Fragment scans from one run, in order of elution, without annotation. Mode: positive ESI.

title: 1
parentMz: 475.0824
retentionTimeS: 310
m_z: [389.1822, 388.1658, 387.8523, 387.2450, 360.1180, 331.1030, 321.1137, 304.1005, 303.1146, 287.0728, 236.9845, 209.0159, 183.0803, 159.0503]
rel_int: [289, 268, 268, 380, 296, 303, 373, 345, 1000, 345, 296, 331, 296, 303]

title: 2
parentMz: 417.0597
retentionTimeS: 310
m_z: [402.1689, 346.8573, 321.1175, 312.0838, 303.1046, 288.9882, 272.0963, 260.0840, 199.0131, 191.0558, 186.9679, 155.0002, 153.0193, 119.0898]
rel_int: [902, 935, 1000, 541, 525, 754, 738, 557, 902, 557, 771, 722, 787, 738]

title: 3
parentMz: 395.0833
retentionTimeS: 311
m_z: [310.1144, 283.1211, 282.1234, 255.1318, 254.1286, 239.0847, 212.0874, 211.0849, 185.1070, 183.0887, 168.0817, 144.0798, 126.0252, 113.9998]
rel_int: [79, 81, 459, 325, 1000, 123, 100, 238, 297, 121, 97, 87, 84, 82]

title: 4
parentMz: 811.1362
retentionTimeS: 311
m_z: [778.8504, 465.8316, 419.1815, 418.1935, 417.1885, 370.2731, 317.0008, 290.7299, 263.1422, 253.0104, 204.8077, 191.9675, 155.0745, 101.0834]
rel_int: [74, 72, 92, 361, 1000, 72, 74, 92, 88, 70, 88, 81, 105, 81]

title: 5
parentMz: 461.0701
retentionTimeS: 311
m_z: [444.7060, 431.1411, 417.2074, 350.8758, 339.1939, 313.1395, 303.1027, 287.0258, 277.8911, 261.0993, 249.1126, 218.0106, 189.1103, 163.0333]
rel_int: [702, 596, 824, 596, 824, 649, 509, 579, 544, 1000, 789, 859, 859, 579]

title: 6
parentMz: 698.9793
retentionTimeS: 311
m_z: [565.1037, 417.1904, 417.0992, 399.1278, 368.8307, 341.0918, 288.9160, 287.1270, 286.0656, 271.0853, 258.0617, 253.0009, 158.9675, 155.0116]
rel_int: [367, 1000, 388, 398, 357, 388, 398, 479, 357, 408, 816, 367, 479, 500]

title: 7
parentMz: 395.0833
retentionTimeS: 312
m_z: [379.3122, 282.1221, 255.1317, 254.1276, 235.9440, 213.1219, 212.0910, 211.0839, 210.0474, 185.1095, 183.0959, 170.0888, 168.0599, 144.0820]
rel_int: [105, 374, 448, 1000, 107, 87, 147, 192, 96, 180, 89, 87, 93, 221]

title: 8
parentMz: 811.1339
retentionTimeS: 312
m_z: [631.2158, 557.9122, 451.1633, 437.2041, 418.1905, 417.1898, 416.6643, 415.7832, 296.9732, 285.0297, 278.8839, 271.8822, 158.1205, 133.9826]
rel_int: [87, 87, 93, 83, 387, 1000, 85, 95, 83, 81, 105, 83, 89, 81]

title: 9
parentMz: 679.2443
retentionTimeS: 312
m_z: [619.2671, 582.0490, 545.0453, 537.1426, 518.1749, 468.1411, 466.4846, 463.8276, 462.1489, 349.9667, 240.2928, 240.0522, 132.9823, 107.9724]
rel_int: [583, 633, 617, 600, 583, 817, 1000, 633, 633, 850, 717, 650, 700, 817]

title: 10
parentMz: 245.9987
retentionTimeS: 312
m_z: [231.0546, 216.0282, 215.0847, 211.1102, 202.0485, 190.0777, 188.0499, 188.0308, 185.0380]
rel_int: [1000, 358, 408, 300, 408, 267, 325, 483, 392]

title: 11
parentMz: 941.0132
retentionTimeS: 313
m_z: [681.7053, 648.1844, 585.8051, 574.8975, 417.0964, 394.1769, 389.0974, 362.9450, 294.2425, 263.1392, 259.0706, 258.0585, 233.0791, 210.0618]
rel_int: [341, 372, 318, 341, 318, 295, 295, 318, 318, 341, 349, 1000, 326, 380]

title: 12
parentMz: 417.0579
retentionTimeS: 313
m_z: [415.3286, 397.2808, 363.1648, 360.1596, 303.1136, 289.0828, 272.0889, 226.0620, 220.1256, 215.1255, 174.0571, 150.0206, 149.0280, 128.9509]
rel_int: [619, 881, 762, 691, 714, 524, 738, 952, 714, 1000, 548, 929, 977, 1000]

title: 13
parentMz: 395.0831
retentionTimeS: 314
m_z: [333.1109, 303.1095, 297.9720, 282.1173, 254.1273, 211.1073, 211.0772, 205.0754, 185.1066, 183.0884, 170.0940, 168.0779, 144.9642, 138.1848]
rel_int: [180, 202, 158, 412, 1000, 202, 202, 158, 333, 180, 263, 197, 219, 180]

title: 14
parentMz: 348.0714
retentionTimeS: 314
m_z: [290.1369, 218.0823, 207.0844, 206.0790, 205.0730, 204.0639, 192.0663, 191.0564, 190.0480, 188.0700, 173.0490, 163.0614, 147.0406, 144.0476]
rel_int: [576, 98, 137, 614, 1000, 203, 112, 300, 272, 152, 150, 73, 134, 71]

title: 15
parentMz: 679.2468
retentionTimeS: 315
m_z: [677.7405, 677.6783, 661.9323, 629.6063, 597.7634, 469.4551, 453.1902, 399.8076, 372.1709, 352.4207, 335.0898, 258.0592, 133.9756, 120.0821]
rel_int: [796, 729, 780, 712, 848, 830, 780, 729, 796, 763, 729, 1000, 746, 746]

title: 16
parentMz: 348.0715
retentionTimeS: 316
m_z: [290.1371, 272.1313, 230.0820, 218.0912, 206.0801, 205.0731, 204.0671, 191.0616, 190.0453, 188.0660, 174.0573, 173.0434, 162.0551, 147.0467]
rel_int: [632, 187, 200, 135, 376, 1000, 312, 157, 187, 138, 172, 168, 222, 151]

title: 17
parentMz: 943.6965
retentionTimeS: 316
m_z: [719.6911, 548.1296, 545.1979, 519.3008, 479.1030, 448.0946, 425.1363, 405.2740, 389.0926, 367.8714, 264.1404, 258.0644, 120.9867, 112.0743]
rel_int: [670, 829, 622, 866, 500, 597, 585, 536, 988, 524, 536, 1000, 573, 646]

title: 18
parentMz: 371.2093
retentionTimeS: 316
m_z: [291.1945, 269.2624, 268.2970, 268.2643, 249.0840, 228.8984, 212.2161, 211.2112, 188.9678, 186.0761, 158.9322, 152.1537, 139.8790, 95.0878]
rel_int: [173, 342, 236, 1000, 173, 228, 190, 401, 156, 186, 240, 190, 173, 152]

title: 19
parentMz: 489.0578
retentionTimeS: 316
m_z: [481.2706, 312.1642, 311.1530, 310.1573, 284.9420, 283.1595, 282.1556, 282.1135, 256.1121, 185.1089, 169.0738, 144.0795, 143.0700, 142.0719]
rel_int: [280, 188, 280, 640, 176, 193, 699, 243, 239, 297, 209, 1000, 188, 222]

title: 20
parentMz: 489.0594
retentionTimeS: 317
m_z: [312.1536, 311.1590, 310.1567, 283.1675, 282.1600, 257.0785, 222.1320, 211.0826, 187.0806, 185.1069, 144.0806, 128.0551, 121.0633, 113.0985]
rel_int: [336, 332, 1000, 385, 534, 279, 250, 341, 240, 726, 779, 289, 293, 236]

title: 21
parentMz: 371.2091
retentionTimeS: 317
m_z: [351.7819, 326.1619, 270.2729, 269.2624, 268.2627, 259.1184, 241.0860, 223.0941, 211.1967, 197.9894, 188.0906, 142.8131, 123.0069, 109.0982]
rel_int: [273, 336, 289, 297, 1000, 320, 266, 312, 328, 305, 352, 273, 328, 320]

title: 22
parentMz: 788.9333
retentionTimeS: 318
m_z: [595.1432, 565.1368, 539.9778, 524.8100, 382.8940, 315.1144, 235.0452, 212.0596, 209.0457, 192.0320, 191.1106, 191.0336, 166.0635, 165.0558]
rel_int: [153, 199, 157, 160, 157, 174, 268, 153, 373, 167, 160, 1000, 167, 265]

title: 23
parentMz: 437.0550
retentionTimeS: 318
m_z: [376.0936, 373.2235, 363.0546, 318.0501, 309.2209, 299.0859, 273.1797, 187.0684, 186.1169, 161.1251, 147.0081, 144.0788, 140.0674, 120.9911]
rel_int: [800, 523, 554, 631, 738, 1000, 569, 708, 692, 554, 615, 569, 877, 815]

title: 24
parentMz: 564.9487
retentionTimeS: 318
m_z: [563.3829, 563.3497, 469.9725, 437.2327, 437.1828, 436.9664, 375.8659, 323.1246, 281.0916, 258.0559, 243.0462, 213.0665, 179.0630, 107.9681]
rel_int: [1000, 427, 333, 376, 316, 308, 479, 308, 419, 342, 316, 359, 316, 316]

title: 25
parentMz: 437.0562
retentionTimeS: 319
m_z: [337.0418, 336.9431, 326.6655, 310.8823, 287.0526, 284.0660, 271.0950, 259.0289, 220.8348, 203.9028, 182.1551, 163.0510, 148.0574, 136.0709]
rel_int: [577, 549, 662, 662, 606, 676, 746, 774, 803, 1000, 549, 704, 690, 535]

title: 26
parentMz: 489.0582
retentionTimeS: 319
m_z: [417.1883, 405.1421, 311.1483, 310.1541, 293.8772, 283.1648, 282.1557, 256.1128, 240.1121, 233.1397, 218.0457, 185.1049, 149.0957, 148.0598]
rel_int: [241, 246, 507, 1000, 236, 330, 724, 340, 241, 271, 241, 591, 251, 236]

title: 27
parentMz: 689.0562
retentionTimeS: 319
m_z: [616.6346, 589.7325, 582.6202, 534.2264, 439.1773, 438.7991, 438.1878, 437.1929, 403.0377, 391.9315, 319.8951, 220.9294, 140.9616, 131.0841]
rel_int: [102, 96, 94, 98, 90, 88, 120, 1000, 90, 112, 98, 86, 96, 96]

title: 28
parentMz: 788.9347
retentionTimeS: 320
m_z: [580.7722, 563.9312, 404.0012, 400.0943, 399.0941, 337.1112, 325.9131, 267.9419, 235.0429, 194.0300, 191.0367, 172.0515, 132.0564, 129.9881]
rel_int: [245, 240, 281, 370, 219, 219, 224, 240, 208, 266, 1000, 312, 245, 198]

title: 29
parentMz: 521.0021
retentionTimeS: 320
m_z: [438.1814, 437.1918, 398.1341, 304.0666, 267.1378, 258.0656, 248.9146, 237.0764, 232.0985, 203.1078, 172.9743, 158.9674, 148.1179, 106.0883]
rel_int: [351, 1000, 315, 306, 270, 324, 378, 324, 315, 450, 459, 288, 369, 360]

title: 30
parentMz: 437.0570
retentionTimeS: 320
m_z: [361.8006, 310.0230, 303.1251, 298.0956, 295.0691, 286.9952, 252.9025, 226.0649, 203.0681, 181.9590, 142.9963, 137.1176, 134.9472, 102.8983]
rel_int: [900, 733, 700, 650, 833, 817, 750, 950, 1000, 700, 784, 600, 684, 750]

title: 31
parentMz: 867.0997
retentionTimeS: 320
m_z: [644.1922, 625.9161, 455.1659, 454.1685, 453.1673, 452.9021, 438.1198, 430.1413, 388.8916, 353.0225, 347.1648, 192.7817, 142.8919, 136.1475]
rel_int: [26, 23, 130, 274, 1000, 27, 25, 23, 29, 23, 27, 31, 23, 22]

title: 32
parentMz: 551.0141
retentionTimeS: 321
m_z: [549.3771, 493.3219, 438.7782, 385.4571, 270.0844, 269.0784, 242.0870, 241.0856, 229.0793, 214.0933, 213.0915, 135.0004, 133.9157, 120.0799]
rel_int: [135, 132, 129, 138, 206, 353, 543, 1000, 160, 147, 123, 135, 175, 190]

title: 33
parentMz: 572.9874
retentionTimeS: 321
m_z: [499.0053, 467.1465, 440.2052, 438.1918, 437.1949, 432.2656, 427.1196, 426.0900, 382.0976, 365.1891, 365.1130, 309.0724, 299.8610, 173.9520]
rel_int: [265, 298, 371, 364, 682, 278, 377, 1000, 338, 271, 384, 417, 404, 271]

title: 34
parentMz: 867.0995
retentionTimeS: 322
m_z: [571.8094, 494.2068, 455.1694, 454.1712, 453.1680, 433.3052, 396.8170, 394.4062, 365.1666, 346.2978, 277.9242, 258.9650, 248.2997, 189.9488]
rel_int: [33, 31, 198, 308, 1000, 47, 33, 39, 33, 41, 31, 39, 33, 39]

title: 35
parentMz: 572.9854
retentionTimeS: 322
m_z: [529.1831, 456.0921, 438.1882, 437.1943, 426.0925, 413.0966, 400.0945, 390.2787, 378.1309, 378.0844, 333.8052, 309.0730, 291.0625, 255.1613]
rel_int: [318, 336, 1000, 691, 336, 427, 364, 354, 409, 345, 382, 354, 418, 473]

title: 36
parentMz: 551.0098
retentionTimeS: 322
m_z: [548.3913, 460.1829, 387.0729, 305.8358, 269.0770, 259.9556, 242.0911, 242.0050, 241.0863, 240.9597, 213.0900, 179.1058, 114.0276, 113.8428]
rel_int: [165, 161, 188, 158, 550, 200, 265, 223, 1000, 169, 154, 161, 150, 158]

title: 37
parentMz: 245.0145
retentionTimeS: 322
m_z: [232.0519, 231.0549, 230.7816, 218.1546, 216.0303, 191.0421, 190.9623, 188.0400, 166.9780, 159.0328, 119.0898, 107.1282, 101.9497, 96.0823]
rel_int: [377, 775, 418, 510, 1000, 377, 275, 347, 377, 398, 582, 418, 418, 388]

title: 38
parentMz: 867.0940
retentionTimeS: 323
m_z: [688.8486, 635.0672, 565.1282, 455.1725, 454.1690, 453.1688, 452.0983, 380.0996, 301.1897, 279.2232, 213.1133, 206.9953, 158.9651, 135.0029]
rel_int: [110, 110, 107, 172, 409, 1000, 127, 107, 102, 107, 105, 107, 127, 125]

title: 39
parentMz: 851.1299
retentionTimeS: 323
m_z: [808.0087, 613.2101, 536.7600, 489.7748, 480.8611, 439.1999, 438.2495, 438.1984, 437.1935, 437.1003, 315.1927, 291.1950, 135.0061, 125.9537]
rel_int: [232, 247, 216, 216, 221, 205, 247, 321, 1000, 221, 226, 232, 290, 284]

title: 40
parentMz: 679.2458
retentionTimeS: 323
m_z: [677.4456, 503.8146, 496.8253, 492.8496, 453.1790, 437.2043, 434.0602, 393.1701, 342.9763, 320.8823, 249.8420, 190.1189, 158.9751, 144.9236]
rel_int: [1000, 247, 265, 265, 223, 229, 223, 235, 229, 253, 289, 385, 277, 313]

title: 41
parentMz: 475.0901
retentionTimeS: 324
m_z: [429.2836, 389.1767, 361.1375, 358.1269, 349.9408, 344.1236, 323.1430, 322.1241, 304.1085, 302.0953, 268.8389, 265.9102, 251.7300, 211.9556]
rel_int: [484, 462, 484, 473, 527, 516, 462, 441, 1000, 462, 559, 548, 505, 634]

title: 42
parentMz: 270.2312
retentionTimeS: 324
m_z: [244.2548, 224.8367, 193.0858, 163.1171, 158.1880, 157.9028, 149.0592, 135.0791, 108.0261]
rel_int: [493, 400, 1000, 360, 520, 680, 493, 520, 706]

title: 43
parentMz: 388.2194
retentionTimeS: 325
m_z: [321.1352, 305.1260, 304.1048, 302.1320, 273.0944, 260.1128, 234.0036, 232.0490, 231.0476, 218.0363, 163.0281, 150.1352, 137.1293, 109.0879]
rel_int: [520, 690, 500, 1000, 490, 460, 470, 720, 730, 480, 460, 550, 470, 460]

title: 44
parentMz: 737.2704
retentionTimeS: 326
m_z: [692.3259, 605.3541, 568.9902, 565.1134, 545.7979, 524.0673, 523.8532, 481.5373, 408.9326, 386.8338, 368.0778, 273.0713, 245.1390, 173.1104]
rel_int: [678, 661, 729, 712, 831, 933, 1000, 1000, 712, 644, 627, 644, 831, 831]

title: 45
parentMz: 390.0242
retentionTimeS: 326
m_z: [330.1279, 317.2805, 308.1161, 304.1319, 302.1299, 295.9895, 260.0407, 259.0682, 258.0592, 244.0443, 241.8934, 234.0521, 231.0489, 214.9649]
rel_int: [378, 344, 385, 635, 1000, 358, 378, 378, 466, 487, 324, 331, 521, 392]

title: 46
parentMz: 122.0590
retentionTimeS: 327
m_z: [115.9912, 107.0767, 106.0637]
rel_int: [91, 242, 1000]

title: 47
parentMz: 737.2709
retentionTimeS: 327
m_z: [733.4196, 731.1683, 729.3942, 650.0347, 615.7600, 613.7910, 578.6108, 565.1370, 503.5013, 462.4908, 457.1306, 448.0401, 437.8573, 436.0268]
rel_int: [606, 672, 590, 606, 590, 574, 738, 525, 787, 689, 1000, 722, 590, 639]

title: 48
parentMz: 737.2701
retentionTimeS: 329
m_z: [735.3395, 735.1398, 728.5174, 708.1623, 706.8124, 703.2927, 613.5887, 591.4686, 565.1400, 490.9861, 488.0490, 442.1406, 350.8829, 107.9620]
rel_int: [707, 690, 724, 948, 672, 672, 793, 758, 758, 793, 1000, 655, 810, 707]

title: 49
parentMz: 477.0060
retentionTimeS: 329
m_z: [388.1628, 360.1254, 343.1196, 304.0317, 303.1144, 286.1865, 284.7573, 272.0973, 258.0527, 217.1238, 210.0645, 192.1107, 171.0843, 145.1007]
rel_int: [1000, 564, 426, 479, 575, 426, 575, 511, 575, 383, 542, 394, 383, 447]

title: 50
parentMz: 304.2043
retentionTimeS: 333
m_z: [225.2307, 212.2379, 205.2178, 200.1151, 101.9536]
rel_int: [64, 1000, 231, 461, 538]

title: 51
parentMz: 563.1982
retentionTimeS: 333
m_z: [542.3531, 477.0623, 436.9499, 412.1869, 337.1111, 323.1783, 306.8666, 305.0251, 261.1505, 220.9361, 166.9136, 164.9216, 125.9960]
rel_int: [652, 457, 435, 565, 804, 522, 761, 652, 1000, 413, 913, 935, 217]

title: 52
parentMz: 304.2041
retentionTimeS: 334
m_z: [290.7193, 230.0985, 226.1516, 225.1709, 217.1502, 215.9201, 213.2379, 212.2333, 209.0129, 186.0843, 172.0984, 141.9913, 111.1198]
rel_int: [307, 193, 343, 71, 136, 114, 214, 1000, 236, 264, 221, 164, 371]

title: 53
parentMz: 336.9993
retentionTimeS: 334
m_z: [317.1351, 303.0469, 239.1062, 234.1071, 233.1092, 206.0826, 179.9617, 107.9661]
rel_int: [269, 173, 1000, 461, 298, 461, 500, 327]

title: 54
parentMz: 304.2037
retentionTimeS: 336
m_z: [302.2818, 273.1502, 212.2364, 200.0363, 187.1011, 108.8800, 102.0582, 94.9657]
rel_int: [359, 328, 1000, 227, 250, 305, 344, 445]

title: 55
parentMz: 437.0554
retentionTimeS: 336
m_z: [353.1255, 319.1195, 291.1160, 274.1064, 273.1068, 267.9321, 258.0751, 231.0869, 214.9007, 208.2139, 194.8959, 170.8761, 135.0790, 133.0649]
rel_int: [420, 450, 1000, 520, 630, 390, 930, 440, 490, 390, 400, 470, 480, 420]

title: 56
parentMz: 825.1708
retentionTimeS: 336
m_z: [764.9375, 756.3143, 604.8693, 586.8987, 461.2718, 449.9421, 437.1829, 423.2395, 422.2332, 396.2182, 303.9416, 254.9037, 245.0797, 107.9630]
rel_int: [190, 210, 180, 220, 245, 210, 185, 235, 1000, 195, 215, 210, 255, 175]

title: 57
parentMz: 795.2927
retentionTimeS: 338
m_z: [789.2816, 768.4639, 744.7925, 729.4412, 663.7712, 586.4306, 511.0901, 412.8051, 385.1364, 374.0274, 357.1250, 340.0553, 157.8150, 115.9611]
rel_int: [816, 673, 816, 796, 673, 694, 878, 714, 857, 735, 1000, 918, 939, 857]

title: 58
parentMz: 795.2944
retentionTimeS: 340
m_z: [793.6150, 737.3802, 652.3042, 590.8438, 572.1414, 564.0627, 484.8002, 406.2479, 358.0996, 223.9539, 203.0536, 176.0554, 120.0820, 107.9639]
rel_int: [376, 465, 416, 386, 396, 475, 376, 416, 426, 406, 564, 416, 436, 1000]

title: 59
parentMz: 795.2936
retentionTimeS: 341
m_z: [688.4757, 632.8854, 584.9561, 573.1841, 399.8706, 370.1495, 358.8833, 331.2167, 326.9131, 306.1274, 303.1539, 260.9474, 201.1267, 106.9488]
rel_int: [1000, 815, 722, 760, 871, 685, 685, 760, 704, 778, 815, 796, 704, 852]

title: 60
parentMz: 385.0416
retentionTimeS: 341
m_z: [343.9011, 218.1246, 217.1192, 209.0834, 202.1025, 191.0662, 171.0788, 163.0710, 154.0193, 153.0175, 152.8589, 145.0622, 139.0383, 133.9198]
rel_int: [132, 161, 112, 244, 123, 148, 110, 114, 152, 1000, 130, 112, 250, 107]

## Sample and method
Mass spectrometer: maXis
Preparation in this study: Compounds diluted from 10 mM DMSO stock to 10 µM in methanol; Kinetex C18 column, 7 min water-acetonitrile gradient with 0.1% formic acid; maXis qTOF, positive ESI, data-dependent MS/MS.
Material: natural product library compound MLS001158477
Run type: standard
Method: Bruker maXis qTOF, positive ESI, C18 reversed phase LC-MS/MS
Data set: NIH Natural Products Library
Accession: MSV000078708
